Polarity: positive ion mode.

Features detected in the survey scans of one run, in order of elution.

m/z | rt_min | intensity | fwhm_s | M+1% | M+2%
155.004 | 6.18 | 2.0e1 | 6 | - | -
111.521 | 6.20 | 1.3e1 | 5 | - | -
1464.404 | 6.20 | 2.0e0 | 5 | - | -
102.137 | 6.21 | 4.0e0 | 4 | - | -
139.019 | 6.22 | 5.8e0 | 3 | - | -
110.019 | 6.22 | 2.0e1 | 11 | - | -
115.967 | 6.23 | 2.0e1 | 9 | - | -
112.522 | 6.26 | 5.1e0 | 4 | - | -
111.986 | 6.27 | 2.1e1 | 5 | - | -
143.962 | 6.27 | 1.1e1 | 4 | - | -
275.899 | 6.27 | 4.1e0 | 5 | - | -
689.222 | 6.27 | 2.6e1 | 5 | - | -
100.511 | 6.27 | 1.2e1 | 10 | - | -
509.154 | 6.27 | 5.1e0 | 5 | - | -
115.083 | 6.27 | 2.3e0 | 4 | - | -
139.992 | 6.28 | 1.1e1 | 6 | - | -
125.971 | 6.28 | 5.1e0 | 4 | - | -
190.993 | 6.29 | 3.0e0 | 5 | - | -
149.958 | 6.30 | 8.3e0 | 3 | - | -
140.970 | 6.30 | 5.1e0 | 2 | - | -
482.332 | 6.31 | 8.4e0 | 4 | - | -
143.043 | 6.31 | 7.1e0 | 6 | - | -
182.988 | 6.32 | 1.1e1 | 4 | - | -
156.965 | 6.32 | 1.0e1 | 6 | - | -
241.885 | 6.32 | 9.1e0 | 7 | - | -
158.004 | 6.33 | 1.8e1 | 3 | - | -
102.091 | 6.33 | 6.9e0 | 6 | - | -
457.116 | 6.33 | 5.7e0 | 5 | - | -
111.521 | 6.33 | 1.2e1 | 4 | - | -
184.993 | 6.33 | 1.2e1 | 7 | - | -
102.132 | 6.34 | 5.1e0 | 3 | - | -
169.978 | 6.35 | 1.6e1 | 3 | - | -
112.516 | 6.35 | 4.9e0 | 8 | - | -
1048.348 | 6.35 | 3.0e0 | 5 | - | -
147.976 | 6.35 | 3.0e0 | 4 | - | -
102.511 | 6.35 | 3.0e0 | 3 | - | -
100.010 | 6.37 | 8.1e0 | 5 | - | -
1705.447 | 6.37 | 2.0e0 | 5 | - | -
547.309 | 6.38 | 1.7e1 | 5 | - | -
897.408 | 6.38 | 2.0e0 | 5 | - | -
